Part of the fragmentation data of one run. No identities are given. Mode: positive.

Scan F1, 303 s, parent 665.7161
147.0386 [131]
155.0847 [149]
169.1341 [552]
181.0977 [151]
183.1517 [521]
197.1306 [211]
211.1455 [341]
217.1321 [128]
227.1028 [114]
231.1719 [1000]
249.1555 [320]
258.1142 [119]
277.1570 [131]
292.1330 [121]
324.2301 [221]
342.2408 [155]
393.2342 [152]
405.2266 [199]
441.2926 [137]
534.2519 [290]
535.2578 [146]
551.3152 [167]

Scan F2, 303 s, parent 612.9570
145.0459 [157]
150.0593 [554]
184.1107 [129]
195.0756 [227]
195.1499 [129]
197.1286 [365]
199.1117 [418]
209.0946 [185]
213.0927 [217]
225.0432 [164]
230.1163 [1000]
252.1074 [161]
277.0663 [268]
331.1688 [387]
332.1656 [164]
347.1544 [132]
372.0954 [147]
395.2566 [180]
412.1370 [146]
475.3318 [142]
481.2192 [163]
606.9715 [168]

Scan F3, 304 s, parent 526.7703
149.0606 [109]
166.0871 [1000]
171.1181 [112]
182.1006 [101]
199.1113 [263]
217.1273 [227]
219.1456 [573]
227.1022 [450]
239.1248 [103]
245.1248 [328]
247.1429 [343]
265.1595 [174]
316.1656 [156]
326.1729 [169]
379.2405 [99]
394.1903 [120]
413.0062 [110]
443.2308 [102]
471.2123 [561]
471.2481 [197]
473.2433 [163]
491.2489 [205]

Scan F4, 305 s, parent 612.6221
150.0603 [260]
169.1331 [571]
171.1146 [155]
195.0715 [266]
197.1262 [250]
199.1083 [269]
202.1202 [249]
213.0853 [146]
227.1033 [274]
230.1177 [1000]
231.1152 [307]
249.1265 [166]
271.0552 [160]
299.2222 [147]
307.1490 [174]
331.1599 [446]
369.1124 [180]
475.2185 [166]
510.2884 [200]
524.2416 [167]
556.2272 [186]
557.2408 [171]

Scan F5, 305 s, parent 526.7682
166.0867 [1000]
166.1174 [106]
169.0988 [86]
199.1132 [106]
217.1343 [189]
218.1387 [72]
219.1474 [292]
227.1033 [477]
245.1294 [275]
247.1517 [202]
248.1409 [92]
265.1531 [287]
316.1643 [99]
318.1760 [145]
326.1668 [273]
330.1875 [150]
374.1675 [76]
415.2419 [100]
421.2340 [74]
430.2412 [74]
471.2264 [312]
491.2508 [103]

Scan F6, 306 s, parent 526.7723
166.0874 [1000]
167.0907 [98]
169.0954 [111]
199.1080 [138]
217.1334 [207]
219.1510 [287]
227.1030 [562]
228.1035 [98]
245.1285 [144]
247.1424 [276]
265.1539 [223]
266.1601 [64]
288.1707 [72]
298.1740 [73]
316.1658 [134]
318.1807 [156]
326.1721 [248]
330.1847 [72]
415.2407 [102]
471.2240 [375]
473.2307 [108]
491.2550 [114]

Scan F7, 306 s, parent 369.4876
166.0846 [1000]
167.0956 [351]
176.0140 [454]
181.0068 [249]
204.0128 [187]
219.1488 [178]
221.0888 [187]
228.1497 [187]
244.1100 [176]
247.1500 [406]
258.0561 [184]
269.0449 [230]
271.0533 [435]
273.0722 [200]
299.0558 [192]
334.1129 [195]
342.1047 [251]
343.1416 [376]
357.1368 [311]
366.1432 [187]
366.6501 [330]
367.1518 [178]

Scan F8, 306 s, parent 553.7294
166.0866 [1000]
197.1287 [119]
219.1545 [228]
223.0977 [123]
235.1627 [120]
247.1548 [198]
269.0421 [136]
271.0713 [126]
279.0789 [156]
283.0741 [145]
356.1861 [137]
357.1411 [153]
366.1413 [154]
377.7117 [154]
407.6642 [977]
408.1559 [463]
408.6685 [198]
421.6596 [593]
422.1763 [147]
426.2526 [131]
471.2096 [154]
514.3749 [211]

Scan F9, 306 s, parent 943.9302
155.0834 [508]
169.1354 [1000]
181.1009 [704]
183.1120 [260]
183.1493 [832]
185.1671 [254]
197.1269 [489]
198.1207 [249]
199.1055 [336]
199.1236 [223]
211.1464 [259]
216.1315 [245]
217.1333 [396]
226.1114 [344]
226.1508 [213]
231.1704 [595]
244.1316 [238]
258.1078 [338]
292.1311 [266]
315.2017 [366]
421.1710 [622]
441.3029 [274]

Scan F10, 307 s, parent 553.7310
166.0861 [829]
167.0959 [192]
212.0603 [238]
221.0774 [243]
223.1051 [238]
226.8324 [248]
228.1024 [202]
247.1513 [327]
271.0459 [217]
342.0888 [179]
357.1418 [233]
366.1524 [315]
407.6634 [1000]
408.1796 [391]
421.6603 [934]
422.1591 [355]
422.6575 [210]
444.2464 [199]
457.1978 [243]
471.7383 [187]
474.2080 [202]
517.2208 [235]

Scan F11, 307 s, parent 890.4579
169.1321 [603]
191.1235 [319]
197.1300 [628]
199.1097 [726]
201.1275 [317]
209.1234 [304]
217.1330 [347]
223.1552 [284]
226.0780 [357]
227.1042 [1000]
230.1151 [314]
245.1220 [756]
265.1555 [344]
277.1576 [304]
322.1406 [327]
326.1701 [716]
471.2155 [334]
475.2202 [879]
491.2595 [498]
626.3395 [294]
725.4380 [505]
726.4172 [286]

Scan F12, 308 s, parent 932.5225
155.0809 [181]
169.1346 [197]
172.1070 [167]
183.1517 [725]
199.1109 [167]
200.1052 [340]
201.1073 [324]
226.1195 [168]
227.1017 [152]
228.1709 [149]
229.1035 [184]
233.1264 [156]
242.1524 [158]
296.1727 [142]
326.1729 [147]
339.2050 [183]
340.2024 [143]
341.1823 [148]
342.1847 [397]
470.2519 [152]
801.4299 [146]
932.5332 [1000]

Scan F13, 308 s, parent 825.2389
169.1302 [230]
183.1474 [192]
198.1230 [188]
199.1059 [258]
200.1214 [194]
201.1261 [202]
211.1397 [205]
217.1319 [541]
223.1460 [172]
226.1154 [304]
227.1053 [1000]
228.1225 [230]
245.1060 [216]
245.1351 [383]
249.1692 [199]
253.1655 [196]
265.1545 [366]
312.1678 [177]
326.1767 [230]
471.2221 [175]
491.2568 [305]
492.2496 [261]

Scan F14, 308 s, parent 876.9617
153.0983 [252]
155.0833 [260]
155.1021 [287]
167.0828 [228]
169.1349 [309]
173.1324 [222]
181.0964 [232]
183.1443 [289]
198.1264 [293]
201.1290 [309]
226.1185 [1000]
227.1004 [230]
228.1398 [242]
231.1786 [234]
233.1316 [258]
245.1159 [246]
322.1913 [266]
355.1711 [313]
507.2484 [238]
636.2853 [260]
735.3821 [283]
736.4022 [250]

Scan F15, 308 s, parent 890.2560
169.1376 [423]
183.1542 [570]
199.1088 [378]
201.1207 [400]
208.1096 [383]
211.1136 [326]
211.1440 [336]
217.1340 [769]
226.1196 [836]
226.1539 [328]
227.1025 [1000]
245.1195 [468]
258.1016 [353]
261.1209 [351]
265.1577 [371]
266.1215 [420]
326.1674 [448]
355.1603 [328]
471.2349 [458]
491.2385 [584]
491.2691 [356]
518.2939 [323]

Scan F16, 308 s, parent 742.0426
155.0856 [206]
166.0866 [1000]
167.0888 [252]
169.1349 [209]
180.1169 [197]
183.1493 [333]
186.0900 [252]
199.1083 [209]
211.1398 [238]
217.1337 [420]
226.1182 [318]
227.1004 [607]
228.0662 [194]
228.1363 [226]
235.1133 [303]
245.1275 [337]
265.1528 [362]
268.1580 [270]
342.1814 [252]
365.2092 [296]
443.2216 [357]
621.1190 [209]

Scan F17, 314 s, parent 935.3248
155.0812 [364]
155.1188 [236]
169.1354 [1000]
173.1290 [466]
181.0965 [284]
183.1474 [607]
197.1268 [589]
198.1212 [387]
201.1210 [253]
211.1424 [454]
216.1348 [356]
226.1204 [618]
231.1711 [660]
233.1349 [324]
258.1081 [225]
292.1288 [336]
310.2169 [227]
315.1977 [327]
336.1990 [243]
341.1768 [320]
354.2179 [330]
480.2127 [226]

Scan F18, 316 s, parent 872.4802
155.0844 [232]
169.1339 [984]
170.1373 [225]
171.0774 [254]
173.1284 [604]
183.1499 [495]
197.1276 [881]
198.1231 [249]
199.1095 [224]
201.1252 [534]
211.1408 [265]
216.0981 [317]
226.1207 [716]
231.1699 [1000]
233.1290 [305]
239.1486 [274]
258.1111 [427]
292.1255 [362]
336.2051 [233]
421.1652 [411]
441.3040 [262]
534.2546 [220]

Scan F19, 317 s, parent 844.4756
155.0827 [446]
169.1370 [720]
181.0978 [227]
181.1371 [260]
183.1494 [417]
185.1684 [211]
197.1248 [309]
198.1291 [299]
199.1132 [393]
217.1399 [213]
226.1223 [274]
226.1580 [221]
229.1572 [217]
231.1719 [1000]
237.1561 [282]
255.1679 [299]
311.1962 [215]
360.1879 [380]
441.3018 [286]
531.8153 [223]
589.3593 [247]
736.4138 [231]

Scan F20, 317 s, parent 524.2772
152.0020 [222]
155.0837 [332]
171.0773 [968]
183.1518 [342]
184.1495 [205]
200.1073 [285]
219.0817 [1000]
220.0806 [163]
245.1864 [532]
245.2162 [190]
247.0698 [315]
301.2343 [137]
339.1994 [642]
340.2011 [244]
344.1339 [176]
347.1685 [195]
350.9179 [137]
410.2455 [512]
428.1611 [137]
444.4077 [151]
446.2738 [166]
517.2561 [141]

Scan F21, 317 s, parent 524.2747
153.0682 [121]
155.0829 [198]
159.0688 [132]
171.0768 [869]
172.1193 [118]
183.1113 [124]
183.1524 [612]
211.1448 [295]
219.0786 [1000]
228.1684 [150]
245.1906 [372]
247.0710 [188]
311.2239 [110]
339.2027 [740]
339.2535 [118]
340.9417 [108]
342.1878 [108]
344.1210 [153]
347.1669 [333]
386.2167 [110]
410.2424 [380]
411.2421 [150]

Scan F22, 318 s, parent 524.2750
153.0628 [153]
159.0556 [87]
171.0753 [455]
172.1182 [84]
183.1529 [368]
211.1439 [131]
219.0802 [1000]
221.0862 [82]
229.0718 [100]
245.1833 [335]
246.1926 [134]
247.0823 [104]
265.1546 [118]
293.1411 [78]
332.1944 [123]
332.2293 [96]
339.2009 [521]
344.1344 [89]
347.1732 [247]
410.2334 [337]
410.3027 [102]
457.2031 [81]

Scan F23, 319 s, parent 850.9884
155.0849 [385]
169.1355 [1000]
170.1358 [107]
183.1510 [254]
195.0785 [85]
197.1297 [194]
211.1467 [173]
231.1718 [526]
244.1326 [78]
324.2267 [123]
338.1331 [215]
341.1910 [100]
409.2063 [260]
437.2051 [654]
438.2068 [133]
441.3037 [266]
442.3231 [90]
550.2910 [203]
551.2933 [82]
607.3074 [94]
630.8469 [81]
631.8474 [91]

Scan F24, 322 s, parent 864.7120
155.0824 [167]
169.1339 [617]
183.1515 [264]
197.1290 [227]
211.1426 [129]
217.1322 [270]
226.1116 [94]
231.1678 [254]
241.0784 [96]
338.1438 [238]
376.2290 [94]
393.2402 [90]
409.2072 [109]
409.2455 [102]
437.2135 [193]
473.2782 [1000]
474.2733 [161]
474.2923 [162]
861.9852 [442]
862.0800 [107]
862.4756 [510]
862.9835 [321]

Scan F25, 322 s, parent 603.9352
165.0569 [218]
171.0756 [281]
182.0815 [709]
183.1491 [355]
211.1423 [101]
219.0765 [209]
219.1057 [141]
228.1715 [113]
244.0384 [125]
295.1639 [331]
308.0741 [99]
339.2143 [291]
344.1227 [151]
365.1121 [102]
378.1508 [120]
515.0989 [101]
517.9515 [101]
551.3898 [103]
592.9520 [105]
597.9352 [196]
598.6106 [128]
603.9424 [1000]

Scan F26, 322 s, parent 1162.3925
155.0844 [400]
169.1340 [1000]
173.1280 [300]
181.0953 [311]
183.1524 [780]
185.1653 [442]
197.1249 [667]
211.1437 [412]
213.1620 [300]
216.1300 [451]
217.1331 [322]
217.1511 [315]
226.1194 [905]
226.1584 [298]
234.1196 [306]
235.1140 [332]
252.1351 [300]
293.1856 [317]
310.2159 [322]
441.3024 [566]
475.2346 [331]
527.2825 [305]

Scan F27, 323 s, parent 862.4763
155.0834 [291]
169.1318 [1000]
173.1300 [346]
183.1494 [528]
187.1414 [244]
197.1300 [466]
199.1108 [234]
211.1446 [533]
217.1315 [211]
219.1462 [266]
231.1722 [419]
241.0789 [232]
311.1719 [234]
338.1364 [385]
341.1850 [334]
409.2096 [289]
410.2087 [217]
437.2011 [234]
441.3028 [301]
441.3427 [219]
473.2821 [726]
862.4803 [716]

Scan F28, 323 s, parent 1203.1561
155.0932 [298]
169.1343 [1000]
170.1400 [269]
181.0986 [503]
183.1488 [818]
185.1653 [308]
192.1017 [411]
197.1288 [314]
198.1255 [505]
211.1447 [418]
217.1339 [445]
226.1154 [791]
231.1714 [478]
245.1225 [327]
310.2061 [337]
324.2213 [277]
367.2242 [303]
408.2319 [250]
441.3088 [631]
442.3094 [297]
475.2201 [327]
730.9601 [279]

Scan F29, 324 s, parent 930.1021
155.0833 [401]
169.1327 [514]
173.1286 [315]
183.1486 [568]
185.1639 [296]
195.1104 [277]
197.1284 [229]
198.1260 [330]
199.1104 [263]
199.1228 [255]
211.1461 [374]
217.1331 [317]
226.1201 [1000]
227.0998 [286]
230.1146 [225]
231.1698 [557]
233.1336 [293]
340.1651 [302]
342.1787 [216]
410.2062 [209]
475.2237 [423]
653.3643 [294]

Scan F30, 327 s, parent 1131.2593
155.0836 [525]
169.1349 [795]
173.1283 [411]
181.0635 [257]
181.0967 [328]
183.1484 [1000]
184.1504 [265]
197.1285 [516]
199.1078 [279]
200.1000 [317]
211.1464 [604]
217.1346 [427]
226.1198 [547]
230.1137 [418]
231.1765 [302]
233.1327 [319]
233.1636 [538]
245.1281 [587]
252.1385 [262]
261.1592 [450]
266.1221 [320]
441.3083 [473]

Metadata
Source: Pseudomonas psychrophila
Study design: Pseudomonas psychrophila JB418 was grown on 10% cheese curd agar and extracted with acetonitrile for LC-MS/MS. Individual biological replicates, a pooled replicate, medium controls and solvent blanks were analysed.
Run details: method: Bruker compact qTOF, 90% methanol; strain: JB418; extract: acetonitrile; medium: 10% cheese curd agar
Dataset: 20200311 Pseudomonas psychrophila sp JB418 MS2
Tags: Pseudomonas psychrophila
